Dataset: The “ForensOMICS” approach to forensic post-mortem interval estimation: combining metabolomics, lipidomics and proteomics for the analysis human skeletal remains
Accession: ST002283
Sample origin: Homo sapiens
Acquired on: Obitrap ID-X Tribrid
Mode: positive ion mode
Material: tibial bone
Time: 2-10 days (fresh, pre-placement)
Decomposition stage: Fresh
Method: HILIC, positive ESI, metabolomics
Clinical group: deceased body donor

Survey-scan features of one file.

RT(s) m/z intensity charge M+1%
335 496.4199 6.6e4 - -
335 614.4823 5.8e4 - -
335 276.1797 4.5e4 - -
335 110.0709 4.5e4 - -
335 888.1092 4.3e4 - -
337 173.4592 2.8e5 - -
337 194.1169 1.3e5 - -
337 506.3917 7.4e4 - -
337 902.6265 7.0e4 - -
337 124.0753 5.7e4 - -
337 804.4870 4.9e4 - -
337 331.0012 4.9e4 - -
337 950.7231 4.3e4 - -
341 114.0657 2.4e5 - -
341 239.1482 2.2e5 - -
341 624.4540 1.7e5 - -
341 131.1619 1.4e5 - -
341 880.1114 1.3e5 - -
341 622.4390 1.0e5 - -
341 682.9972 8.4e4 - -
341 729.5903 7.6e4 - -
341 583.4086 7.6e4 - -
341 227.1495 6.8e4 - -
341 612.4249 6.4e4 - -
341 217.1046 6.2e4 - -
341 464.4299 6.2e4 - -
341 525.0418 5.9e4 - -
341 844.5836 5.8e4 - -
341 437.2349 5.8e4 - -
341 393.2093 5.7e4 - -
341 498.2663 5.6e4 - -
341 690.9945 5.3e4 - -
341 519.0410 5.2e4 - -
341 833.6362 5.0e4 - -
341 380.3366 5.0e4 - -
341 436.3988 4.2e4 - -
341 442.2291 4.2e4 - -
343 578.0770 1.8e5 - -
343 820.0102 8.3e4 - -
343 611.0517 7.8e4 - -
343 424.3628 6.9e4 - -
343 102.1273 5.9e4 - -
343 413.2139 5.0e4 - -
343 396.1872 5.0e4 - -
343 196.1439 4.3e4 - -
343 156.0763 2.8e5 - -
343 128.0814 5.4e4 - -
344 316.1969 4.8e4 - -
345 368.1925 1.5e5 - -
347 231.1444 3.0e5 - -
347 835.5838 2.9e5 1 41
347 777.5419 2.5e5 - -
347 563.0670 2.4e5 3 76
347 535.9005 2.1e5 2 39
347 799.5550 1.9e5 2 90
347 599.3783 1.9e5 - -
347 548.7264 1.8e5 - -
347 190.1180 1.7e5 - -
347 118.0858 1.7e5 - -
347 553.7236 1.7e5 - -
347 814.5738 1.6e5 - -
347 712.5063 1.6e5 - -
347 772.6124 1.6e5 1 39
347 550.4176 1.5e5 - -
347 172.1326 1.4e5 - -
347 533.7164 1.4e5 3 96
347 214.1179 1.2e5 - -
347 157.1079 1.2e5 - -
347 728.5863 1.2e5 - -
347 568.3986 1.1e5 - -
347 607.4279 1.1e5 - -
347 539.0480 1.1e5 - -
347 596.7109 1.1e5 - -
347 578.4121 1.1e5 - -
347 771.0493 1.1e5 - -
347 491.8747 1.1e5 2 52
347 680.4777 1.0e5 - -
347 640.5341 1.0e5 1 35
347 788.6072 1.0e5 1 55
347 732.4586 9.9e4 - -
347 583.7433 9.8e4 - -
347 570.4559 9.3e4 - -
347 793.0624 9.2e4 - -
347 401.2613 9.2e4 2 40
347 508.9929 8.8e4 - -
347 356.1921 8.7e4 - -
347 625.7268 8.6e4 - -
347 194.1282 8.0e4 - -
347 390.1744 7.5e4 - -
347 426.2456 7.5e4 - -
347 468.3885 7.4e4 - -
347 946.1504 7.1e4 - -
347 332.3302 7.0e4 - -
347 137.0453 6.9e4 - -
347 666.1298 6.3e4 3 99
347 646.9688 6.3e4 - -
347 554.3921 6.2e4 - -
347 708.5100 6.2e4 1 57
347 602.9427 6.0e4 - -
347 543.3391 5.9e4 - -
347 152.0580 5.9e4 - -
347 556.4400 5.9e4 - -
347 572.9315 5.8e4 - -
347 540.4456 5.7e4 - -
347 887.6070 5.7e4 - -
347 921.6884 5.6e4 - -
347 578.7463 5.4e4 - -
347 967.6621 5.1e4 - -
347 892.5396 4.9e4 - -
347 864.5326 4.8e4 - -
347 362.0881 4.6e4 - -
347 228.1699 4.5e4 - -
347 284.1777 4.4e4 - -
348 505.3887 3.1e5 - -
348 726.5220 3.0e5 - -
348 755.5292 3.0e5 - -
348 748.5347 2.9e5 - -
348 146.1170 2.3e5 - -
348 821.5679 1.2e5 - -
348 660.9842 1.1e5 - -
348 876.6591 1.1e5 1 56
348 526.4300 1.0e5 - -
348 727.0234 9.6e4 - -
348 553.0187 9.2e4 - -
348 638.9710 9.1e4 - -
348 552.4819 8.9e4 - -
348 901.6230 8.7e4 - -
348 964.7115 8.3e4 - -
348 583.0740 8.1e4 - -
348 627.1001 6.8e4 - -
348 394.3518 6.7e4 - -
348 508.4558 6.6e4 1 46
348 865.5942 6.5e4 - -
348 480.4247 6.4e4 - -
348 327.3805 5.1e4 - -
348 158.1169 5.0e4 - -
348 400.2184 5.0e4 - -
348 858.0981 1.8e5 - -
348 173.4599 1.7e5 - -
348 905.6939 9.8e4 - -
348 596.5081 8.7e4 - -
348 612.5029 7.6e4 - -
348 539.2810 7.6e4 - -
348 651.1193 7.5e4 - -
348 837.0877 5.9e4 - -
348 305.3023 4.5e4 - -
350 326.3772 2.3e5 - -
350 857.5967 1.5e5 1 65
350 843.5805 1.1e5 - -
350 549.0607 9.8e4 - -
350 143.1174 7.9e4 - -
350 349.1827 7.6e4 - -
350 722.5080 6.6e4 - -
350 798.4988 6.3e4 - -
350 293.1123 5.3e4 - -
350 345.2307 5.2e4 - -
350 859.1010 4.5e4 - -
351 569.0676 4.5e4 - -
352 173.4605 1.4e5 - -
352 163.1224 9.1e4 - -
352 668.9813 5.8e4 - -
352 514.3892 4.9e4 - -
355 173.4614 2.2e5 - -
355 668.4804 1.8e5 - -
355 592.4180 1.6e5 - -
355 721.5051 1.3e5 - -
355 369.1765 1.2e5 - -
355 901.6220 9.9e4 - -
355 627.4348 7.8e4 - -
355 822.5718 7.2e4 - -
355 656.5294 7.2e4 - -
355 700.5552 6.8e4 - -
355 469.8617 6.2e4 - -
355 305.1562 6.2e4 - -
355 607.7622 6.2e4 - -
355 637.1134 5.9e4 - -
355 357.1762 4.8e4 - -
355 864.5341 4.7e4 - -
355 716.4353 4.5e4 - -
355 313.1496 2.0e5 - -
355 335.1317 1.0e5 - -
355 479.6423 8.0e4 - -
355 636.4439 7.7e4 - -
355 379.2483 7.4e4 - -
355 817.6421 7.2e4 - -
355 525.0414 5.4e4 - -
355 425.3104 5.1e4 - -
355 907.5606 4.6e4 - -
356 166.0718 1.3e5 - -
356 622.1031 1.1e5 - -
356 902.1243 1.1e5 - -
356 187.1183 7.3e4 - -
356 539.7170 5.7e4 - -
356 651.7880 5.5e4 - -
356 422.3834 4.9e4 - -
356 680.8042 4.2e4 - -
357 120.0552 5.6e4 - -
358 386.2031 8.2e4 - -
358 498.2662 4.4e4 - -
360 176.1024 9.0e4 - -
